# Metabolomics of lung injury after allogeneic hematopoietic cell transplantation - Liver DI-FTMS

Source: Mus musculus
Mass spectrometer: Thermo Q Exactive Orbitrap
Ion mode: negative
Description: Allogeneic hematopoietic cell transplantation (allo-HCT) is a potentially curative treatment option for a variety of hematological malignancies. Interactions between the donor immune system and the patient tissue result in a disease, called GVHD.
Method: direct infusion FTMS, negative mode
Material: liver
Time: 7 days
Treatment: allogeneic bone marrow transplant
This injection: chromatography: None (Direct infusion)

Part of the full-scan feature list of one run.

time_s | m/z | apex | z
322 | 1052.832 | 4.0e5 | -
322 | 844.564 | 1.4e5 | 1
322 | 293.180 | 8.8e4 | -
322 | 1485.802 | 7.2e4 | -
322 | 802.566 | 7.1e4 | -
322 | 776.545 | 6.1e4 | -
322 | 1322.704 | 3.9e4 | -
322 | 827.570 | 3.6e4 | -
322 | 840.551 | 3.2e4 | -
327 | 1452.690 | 7.7e4 | -
327 | 822.570 | 6.8e4 | -
327 | 1583.775 | 4.7e4 | -
327 | 1554.682 | 3.6e4 | -
327 | 747.520 | 3.5e4 | -
327 | 434.971 | 3.4e4 | -
333 | 219.176 | 2.3e7 | -
333 | 848.576 | 5.7e4 | 1
333 | 1158.912 | 3.2e4 | -
338 | 1350.793 | 7.6e5 | 1
338 | 1516.779 | 4.2e5 | 1
338 | 277.182 | 6.1e4 | -
338 | 1311.820 | 4.8e4 | -
338 | 1477.807 | 3.8e4 | -
338 | 1356.727 | 3.7e4 | -
338 | 1245.829 | 3.2e4 | -
344 | 1084.814 | 2.2e5 | 1
344 | 799.557 | 1.1e5 | 1
344 | 1482.777 | 9.6e4 | -
344 | 1420.795 | 8.0e4 | -
344 | 1020.819 | 5.0e4 | -
344 | 842.550 | 4.8e4 | -
344 | 1456.720 | 3.8e4 | -
344 | 829.594 | 3.0e4 | -
344 | 799.534 | 3.0e4 | -
344 | 1358.900 | 2.9e4 | -
349 | 1450.787 | 7.4e5 | 1
349 | 1550.780 | 5.3e5 | 1
349 | 1484.789 | 4.1e5 | 1
349 | 1150.805 | 1.6e5 | 1
349 | 1018.822 | 1.4e5 | -
349 | 823.574 | 9.2e4 | -
349 | 1586.780 | 7.6e4 | -
349 | 871.574 | 4.0e4 | -
349 | 1211.826 | 3.4e4 | -
349 | 1116.921 | 3.3e4 | -
354 | 1284.801 | 9.5e5 | 1
354 | 1384.794 | 7.6e5 | 1
354 | 1184.807 | 5.7e5 | 1
354 | 1218.810 | 4.8e5 | 1
354 | 1250.800 | 4.5e5 | 1
354 | 1118.816 | 3.5e5 | 1
354 | 1316.791 | 1.7e5 | 1
354 | 1582.771 | 1.5e5 | -
354 | 820.564 | 1.2e5 | -
354 | 802.568 | 6.2e4 | 1
354 | 1411.815 | 4.3e4 | -
354 | 772.523 | 2.9e4 | -
354 | 1520.788 | 2.9e4 | -
360 | 277.185 | 1.3e7 | -
360 | 1518.776 | 1.0e5 | -
360 | 842.548 | 5.5e4 | -
360 | 1382.783 | 4.1e4 | -
360 | 1377.812 | 4.0e4 | -
360 | 850.584 | 3.8e4 | -
360 | 1362.815 | 3.3e4 | -
360 | 1562.802 | 3.1e4 | -
360 | 1556.714 | 3.0e4 | -
360 | 1058.918 | 2.9e4 | -
360 | 1588.704 | 2.6e4 | -
360 | 1054.821 | 2.3e4 | -
365 | 1320.800 | 1.2e5 | 1
365 | 1216.797 | 5.2e4 | -
365 | 1522.712 | 4.2e4 | -
365 | 1216.914 | 2.8e4 | -
371 | 1152.826 | 3.8e5 | -
371 | 1416.786 | 3.3e5 | 1
371 | 847.574 | 6.8e4 | 1
371 | 1396.815 | 4.7e4 | -
371 | 1296.821 | 4.4e4 | -
371 | 1230.830 | 2.5e4 | -
381 | 283.265 | 3.0e5 | -
387 | 291.200 | 8.2e6 | -
392 | 219.176 | 1.0e7 | -
398 | 682.941 | 1.7e4 | -
408 | 1439.854 | 1.4e4 | -
408 | 857.520 | 1.4e4 | -
414 | 972.937 | 1.6e4 | -
414 | 742.521 | 1.6e4 | -
419 | 305.216 | 1.8e6 | -
419 | 820.564 | 3.8e4 | -
419 | 1172.924 | 1.6e4 | -
419 | 1504.896 | 1.4e4 | -
425 | 1524.848 | 1.6e4 | -
425 | 818.557 | 1.5e4 | -
435 | 279.233 | 7.3e5 | -
435 | 281.249 | 7.1e5 | -
435 | 219.177 | 4.4e5 | -
441 | 219.176 | 2.0e7 | 1
441 | 202.079 | 8.3e6 | -
441 | 255.234 | 7.4e6 | -
